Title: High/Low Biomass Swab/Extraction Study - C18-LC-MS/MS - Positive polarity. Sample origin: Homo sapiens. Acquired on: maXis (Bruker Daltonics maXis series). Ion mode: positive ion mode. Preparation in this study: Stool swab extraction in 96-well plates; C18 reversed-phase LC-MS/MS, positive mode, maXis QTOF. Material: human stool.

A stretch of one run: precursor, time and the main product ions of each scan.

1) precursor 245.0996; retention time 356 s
95.086 66
97.064 47
124.087 45
130.083 55
162.994 56
167.994 50
172.097 84
181.048 54
186.112 80
187.128 43
200.075 62
219.131 63
235.096 55
245.103 100

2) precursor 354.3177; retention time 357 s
114.092 56
160.997 60
179.990 51
219.933 56
225.947 61
233.155 57
253.097 62
268.061 57
279.036 61
291.066 70
314.222 60
320.153 52
331.307 100
349.319 77

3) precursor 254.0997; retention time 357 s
87.048 33
111.113 17
121.100 18
125.897 22
157.026 23
167.021 25
171.030 18
172.097 100
175.039 16
194.080 19
217.085 18
219.212 18
245.055 18
254.098 77

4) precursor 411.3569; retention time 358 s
103.090 18
137.009 19
172.096 16
192.105 17
195.209 18
198.187 21
218.146 16
292.265 19
321.121 17
354.241 23
376.314 42
377.342 20
409.197 18
411.356 100

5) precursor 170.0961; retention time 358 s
129.024 30
130.123 11
130.139 6
139.013 27
152.092 18
153.067 43
159.065 24
170.095 100

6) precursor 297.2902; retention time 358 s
89.058 45
133.846 52
141.133 65
154.085 39
177.110 43
239.233 53
241.992 53
249.155 53
257.245 46
269.119 41
273.110 45
275.091 50
278.100 51
297.290 100

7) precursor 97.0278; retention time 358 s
84.223 7
86.006 100

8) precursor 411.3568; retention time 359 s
179.076 22
197.097 24
287.104 24
331.219 27
335.093 22
348.328 28
350.129 24
368.721 22
376.325 49
393.303 24
393.362 26
394.337 40
394.365 23
411.360 100

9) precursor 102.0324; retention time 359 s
79.017 58
80.903 2
82.020 11
88.023 100
91.885 3
91.939 2
97.029 53
100.032 12

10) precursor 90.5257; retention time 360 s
79.018 44
80.033 15
87.005 18
88.001 2
88.024 100

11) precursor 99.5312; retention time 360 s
77.895 74
97.027 100

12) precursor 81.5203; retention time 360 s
75.016 24
79.020 100
79.505 16
79.718 3

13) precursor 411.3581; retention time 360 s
112.010 29
205.192 26
213.090 25
252.234 28
272.880 29
286.115 27
322.794 23
334.326 25
341.298 26
348.016 26
348.327 28
359.303 26
403.039 24
411.363 100

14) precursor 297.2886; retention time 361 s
109.067 32
113.990 47
161.005 36
183.079 40
211.127 40
214.110 42
236.017 44
239.238 40
251.089 32
254.928 51
257.163 35
257.246 43
275.168 34
297.287 100

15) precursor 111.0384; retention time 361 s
87.000 30
88.023 32
96.011 40
97.035 46
97.074 7
99.014 100
101.131 17
109.029 57

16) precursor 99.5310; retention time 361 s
87.001 81
88.024 84
97.030 100
98.028 97

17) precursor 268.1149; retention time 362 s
87.047 48
98.985 40
129.139 35
149.060 40
164.084 44
166.048 42
172.097 48
179.175 34
187.043 35
203.138 44
206.922 46
225.839 41
227.120 38
268.114 100

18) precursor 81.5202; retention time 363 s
78.790 81
79.017 100
79.168 38

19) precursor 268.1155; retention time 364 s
85.103 41
97.991 31
98.101 29
106.066 37
151.128 33
155.083 27
162.005 26
186.110 59
188.116 31
209.955 27
221.090 27
233.070 29
251.203 32
268.112 100

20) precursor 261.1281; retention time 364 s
127.996 13
133.045 15
143.994 12
164.079 11
175.165 20
176.975 12
183.089 15
184.096 34
191.923 13
198.198 17
214.139 13
220.104 15
243.101 17
261.128 100

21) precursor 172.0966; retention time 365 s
84.962 100
112.075 50
131.928 85
132.003 100
139.960 98
153.971 96

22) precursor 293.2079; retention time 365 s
157.103 38
194.909 51
195.098 41
222.126 23
234.079 37
246.002 53
250.151 34
251.161 38
264.059 35
264.081 12
276.167 31
277.093 47
293.204 100

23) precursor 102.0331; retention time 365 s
79.016 54
84.962 22
85.985 21
88.023 100
88.098 5
90.867 17
91.047 4
91.086 3
97.027 31
100.036 15

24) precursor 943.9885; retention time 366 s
91.056 31
95.049 28
121.102 33
268.044 31
293.047 33
375.722 33
443.142 29
553.211 30
648.916 28
771.431 29
787.858 31
828.167 33
876.572 28
943.981 100

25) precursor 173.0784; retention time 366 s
114.091 35
115.095 40
131.926 8
149.940 30
154.972 28
158.096 28
173.079 100

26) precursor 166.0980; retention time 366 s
84.959 40
104.110 29
105.031 45
105.966 33
124.085 100
125.984 62
129.942 30
131.071 24
133.171 24
139.037 25
141.957 29
143.996 55
162.006 35
166.096 43

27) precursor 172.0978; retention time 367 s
87.043 55
110.977 93
114.092 54
127.039 62
149.940 46
153.085 52
153.121 52
156.090 56
172.095 100

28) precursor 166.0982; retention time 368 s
84.959 45
87.041 66
107.058 27
120.984 35
124.086 56
125.069 52
125.984 100
131.046 34
143.996 46
145.916 52
151.096 37
161.967 4
162.005 37
166.097 94

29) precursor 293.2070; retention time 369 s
97.989 84
149.023 82
163.062 79
169.976 74
189.026 84
229.966 67
233.076 100
236.161 70
245.239 70
249.149 66
254.100 74
271.074 67
277.243 84
286.034 88

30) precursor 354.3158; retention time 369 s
101.043 50
175.147 57
180.981 47
186.012 45
240.085 45
272.874 48
299.243 66
310.182 94
315.111 50
328.373 62
331.307 67
336.281 45
340.014 47
354.314 100

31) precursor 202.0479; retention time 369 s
79.920 63
101.063 49
131.082 57
141.091 53
142.994 46
143.999 75
161.093 44
162.009 57
174.193 54
180.025 41
183.105 36
188.119 63
199.064 40
202.049 100

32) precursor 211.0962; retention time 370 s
97.101 68
98.969 54
98.991 72
105.035 54
114.060 68
119.020 53
119.083 54
133.975 55
149.061 57
150.060 100
169.986 60
181.010 54
195.118 61
201.050 71

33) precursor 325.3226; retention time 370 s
100.114 33
107.965 30
133.980 32
167.106 39
212.081 37
227.132 31
232.943 28
278.094 28
283.207 42
288.947 30
297.139 28
305.313 36
309.174 34
325.327 100

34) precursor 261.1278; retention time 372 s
133.162 19
155.002 9
168.081 10
183.097 13
184.098 12
202.994 11
204.154 17
217.073 13
218.878 11
219.025 16
221.146 10
233.088 13
244.150 16
261.130 100

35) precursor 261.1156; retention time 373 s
97.991 46
109.025 47
123.113 46
161.985 75
163.077 46
167.070 57
175.110 47
191.136 48
202.100 47
203.034 100
222.096 54
226.096 64
234.992 47
259.155 53

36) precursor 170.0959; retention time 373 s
87.043 8
110.080 25
143.999 18
146.022 13
153.072 15
159.008 38
159.053 55
170.099 100

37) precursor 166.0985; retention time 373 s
84.958 35
95.049 32
110.063 34
122.072 35
124.034 30
124.088 65
125.068 40
125.102 27
139.086 45
147.052 29
147.076 32
154.950 29
162.007 26
166.095 100

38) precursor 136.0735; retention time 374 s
113.035 5
132.976 22
136.072 100

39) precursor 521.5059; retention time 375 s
331.033 47
357.087 42
385.086 48
407.233 44
453.980 41
460.263 49
465.087 45
481.885 44
484.091 49
498.498 68
499.496 79
501.159 41
507.490 100
508.010 43

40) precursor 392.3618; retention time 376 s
124.110 21
163.006 28
191.177 22
199.084 22
228.993 26
329.079 31
349.181 24
350.360 23
351.067 21
352.029 22
371.081 21
375.328 24
380.178 22
392.364 100

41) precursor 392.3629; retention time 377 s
90.053 9
202.762 10
206.196 12
210.899 9
293.214 9
295.035 9
314.209 9
330.097 13
343.108 10
349.350 27
350.356 10
372.212 11
375.339 10
392.363 100

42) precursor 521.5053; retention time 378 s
168.899 32
172.012 41
236.953 41
264.954 38
323.227 41
337.103 43
346.020 38
363.051 36
395.475 35
408.851 32
434.243 34
460.003 30
464.187 37
507.500 100

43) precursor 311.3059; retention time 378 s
83.086 23
95.084 32
127.084 21
132.084 23
175.068 20
211.092 22
242.122 24
247.201 20
251.969 18
268.148 24
269.126 37
283.049 43
283.173 29
311.309 100

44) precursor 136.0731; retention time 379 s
135.050 13
135.071 13
135.092 15
136.074 100
136.133 3
136.173 2

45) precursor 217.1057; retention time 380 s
97.993 21
104.134 14
111.037 14
116.146 19
121.105 16
146.067 32
158.081 14
160.989 15
173.090 21
176.011 16
193.997 19
198.042 12
199.095 13
217.106 100

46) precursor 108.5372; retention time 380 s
85.051 9
87.001 100
97.871 42

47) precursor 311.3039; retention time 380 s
91.054 68
135.117 29
143.999 31
149.024 69
181.045 30
205.085 35
230.932 42
236.121 38
272.959 32
283.032 31
289.061 32
293.208 37
299.250 34
311.302 100

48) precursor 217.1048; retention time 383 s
91.050 10
133.968 8
134.097 10
136.930 12
145.072 7
152.939 7
157.053 8
158.081 16
176.964 9
184.113 11
195.048 10
200.081 6
215.089 11
217.105 100

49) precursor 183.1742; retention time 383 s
95.086 83
105.035 77
113.960 89
115.052 91
125.070 83
144.001 100
155.074 79
159.993 89
160.075 77
165.097 97
168.091 97
168.796 80
181.072 77
183.171 86

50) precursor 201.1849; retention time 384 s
77.096 58
95.084 58
97.991 100
100.080 72
101.057 71
103.073 73
159.100 58
161.093 71
170.098 65
179.982 63
183.173 57
188.834 77
194.125 92
201.189 73

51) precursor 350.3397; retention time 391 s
90.978 17
124.161 17
126.113 15
214.098 16
240.227 17
250.966 18
277.243 15
285.151 18
306.123 15
321.319 33
326.132 19
334.308 16
348.261 16
350.344 100

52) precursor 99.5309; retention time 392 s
82.015 48
82.066 94
88.008 100
97.009 100
97.027 89

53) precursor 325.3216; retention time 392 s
153.124 29
157.118 25
199.168 26
243.058 28
246.095 29
251.098 30
266.796 28
267.169 28
267.267 30
280.306 28
285.177 31
286.276 30
323.266 30
325.321 100

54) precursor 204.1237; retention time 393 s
80.062 51
101.061 60
113.971 100
130.093 57
131.044 48
137.079 51
160.085 53
162.008 51
163.031 47
163.092 49
175.118 78
184.187 77
186.101 46
204.125 49

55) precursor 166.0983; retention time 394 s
82.940 25
84.962 21
120.007 22
122.071 13
124.087 100
125.090 35
125.986 17
126.069 13
144.000 12
147.938 16
166.100 63

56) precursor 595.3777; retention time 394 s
102.065 51
161.020 57
184.124 63
239.931 47
250.185 55
353.358 47
367.185 47
410.211 49
465.061 50
480.127 61
535.994 49
537.311 56
586.126 45
595.380 100

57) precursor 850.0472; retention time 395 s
223.140 30
229.120 30
249.155 32
277.961 34
280.177 28
373.432 40
416.752 31
464.071 28
523.965 33
666.660 29
785.047 31
796.262 40
807.995 100
850.044 35

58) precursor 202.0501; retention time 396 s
79.965 19
97.097 35
115.052 46
130.001 23
136.110 24
143.995 28
159.969 18
162.008 19
163.004 35
178.109 27
179.111 24
185.039 21
193.189 41
202.048 100

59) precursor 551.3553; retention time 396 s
172.098 36
292.159 29
323.259 24
337.105 36
338.055 25
339.224 26
362.714 26
393.840 26
455.036 27
492.381 27
527.504 31
531.997 26
543.115 24
551.354 100

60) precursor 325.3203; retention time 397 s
105.030 17
125.126 17
144.111 20
155.059 21
169.057 17
177.163 17
265.251 25
275.156 18
281.930 17
285.287 24
323.180 18
323.255 22
323.313 17
325.324 100

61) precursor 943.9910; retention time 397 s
169.140 39
189.129 45
224.080 34
278.904 36
317.887 43
549.892 40
623.865 36
637.320 39
693.392 36
755.123 40
762.462 40
787.417 45
924.459 45
943.991 100

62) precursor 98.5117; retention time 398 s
77.998 89
87.003 100

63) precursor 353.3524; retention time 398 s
75.023 37
101.043 31
121.065 41
165.105 35
166.164 41
197.016 38
238.262 31
253.296 33
295.064 38
331.305 63
334.315 33
336.369 34
351.337 50
353.353 100

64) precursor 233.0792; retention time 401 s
87.043 11
100.993 9
112.075 10
130.834 15
170.939 9
172.098 37
173.109 9
190.999 9
191.133 12
193.018 9
209.067 13
212.107 11
217.126 12
233.079 100

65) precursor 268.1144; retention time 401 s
136.064 28
155.059 30
172.099 27
175.087 33
181.932 26
185.161 35
186.117 29
203.138 27
211.208 29
212.133 32
213.126 27
221.143 32
230.947 28
268.117 100

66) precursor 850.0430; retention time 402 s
169.096 31
245.940 23
403.255 22
437.198 21
550.227 24
656.882 24
675.975 21
717.779 26
766.651 24
808.000 100
808.999 22
836.490 24
846.970 22
850.054 33

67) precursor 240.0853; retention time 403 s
89.058 43
99.118 42
139.107 41
151.094 54
158.084 47
163.071 54
172.098 72
182.079 45
183.132 45
209.124 58
211.199 40
223.206 40
230.078 46
240.085 100

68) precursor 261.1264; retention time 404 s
101.057 11
161.065 10
163.090 13
178.064 9
186.112 12
198.187 13
199.924 11
201.112 11
207.133 14
209.999 9
213.973 8
218.141 9
259.110 10
261.127 100

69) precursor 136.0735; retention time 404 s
109.075 8
125.022 22
130.042 24
136.073 100

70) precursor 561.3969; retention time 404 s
133.086 17
167.934 17
259.962 15
274.149 16
284.929 12
301.138 12
351.273 14
415.196 13
448.937 15
458.852 14
478.217 14
507.988 14
509.998 11
561.397 100

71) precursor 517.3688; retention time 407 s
139.098 37
186.044 32
246.938 41
284.094 35
299.051 33
301.131 38
355.218 32
386.477 36
450.703 41
470.276 32
470.492 41
480.306 32
498.741 34
517.369 100

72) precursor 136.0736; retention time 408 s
94.065 21
115.143 12
116.009 14
120.042 19
134.067 12
136.072 100

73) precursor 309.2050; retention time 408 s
86.984 68
90.061 100
137.007 67
165.094 73
206.968 95
207.205 80
240.116 73
246.223 79
249.234 92
251.179 83
262.134 95
307.119 89
307.143 100
309.204 82

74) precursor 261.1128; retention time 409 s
107.082 50
109.102 82
111.113 73
136.073 77
158.006 97
176.098 73
184.091 48
186.113 76
199.971 100
218.103 76
221.055 68
247.116 91
251.051 61
259.123 59

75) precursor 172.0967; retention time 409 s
100.959 9
109.967 100
114.092 89

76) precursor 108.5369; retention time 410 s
88.022 75
97.511 56
98.510 100

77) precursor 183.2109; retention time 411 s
83.085 82
85.103 67
97.973 59
99.120 67
101.950 83
105.031 59
110.099 60
116.968 75
119.957 63
127.149 63
137.970 64
159.969 100
166.097 95
180.025 78

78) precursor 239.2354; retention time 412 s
105.033 57
130.966 37
141.041 38
156.988 41
163.076 48
164.085 44
165.097 37
172.100 100
174.041 32
176.111 53
199.073 33
208.087 36
213.128 33
226.282 49

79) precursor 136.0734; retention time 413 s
79.055 26
94.063 15
110.866 23
136.075 100

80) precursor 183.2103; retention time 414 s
85.099 44
97.965 44
101.950 40
105.034 44
137.070 42
141.954 50
152.080 46
159.970 100
159.989 47
161.972 47
162.015 46
163.087 66
166.059 52
171.027 43

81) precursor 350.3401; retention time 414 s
117.089 37
153.121 46
175.113 44
210.143 48
221.007 53
227.204 44
253.030 41
255.030 53
273.268 43
316.248 51
321.866 44
332.116 52
333.302 52
350.342 100

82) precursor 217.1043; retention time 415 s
82.947 14
101.067 19
130.083 6
131.972 16
176.983 19
200.117 20
217.105 100

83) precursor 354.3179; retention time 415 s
95.016 44
97.044 34
106.052 32
115.060 40
127.093 38
249.124 36
254.116 46
314.130 36
331.210 40
331.302 100
332.304 54
333.305 49
335.301 35
354.313 56

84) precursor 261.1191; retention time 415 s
84.960 84
159.065 100
162.015 69
183.100 69
184.099 72
189.105 66
194.940 66
200.906 72
210.071 69
220.051 75
220.104 80
243.197 77
244.218 70
259.123 66

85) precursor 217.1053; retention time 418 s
80.951 17
83.023 22
97.993 15
133.973 27
165.046 23
170.087 29
171.071 16
172.087 25
176.093 16
186.897 8
200.053 13
205.021 17
217.105 100

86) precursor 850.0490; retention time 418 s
249.899 57
342.221 52
342.949 40
371.169 42
380.128 39
513.285 43
589.143 44
675.979 39
675.992 49
761.123 49
789.180 48
808.002 87
809.003 100
850.046 91

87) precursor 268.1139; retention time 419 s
101.058 47
169.813 59
173.074 52
173.103 62
186.117 66
187.111 51
203.135 100
203.836 51
225.150 75
229.210 51
240.113 61
251.234 67
256.171 45
268.117 84

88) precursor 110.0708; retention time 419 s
86.989 53
90.528 51
97.733 4
98.513 44
99.534 48
108.517 54
110.069 100

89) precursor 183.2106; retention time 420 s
97.969 100
113.134 39
117.985 12
125.059 55
127.979 48
139.025 50
141.959 51
159.972 35
177.984 60

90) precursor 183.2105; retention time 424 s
85.099 61
97.967 100
97.993 47
99.116 58
105.035 55
113.130 49
125.982 67
126.963 27
140.994 48
141.954 40
159.982 47
166.087 48
166.105 49
167.041 36

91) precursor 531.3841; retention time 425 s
177.115 5
186.112 6
211.089 7
264.266 5
272.148 5
352.272 6
355.203 5
416.481 5
442.025 5
467.396 6
472.452 6
486.820 5
522.079 6
531.385 100
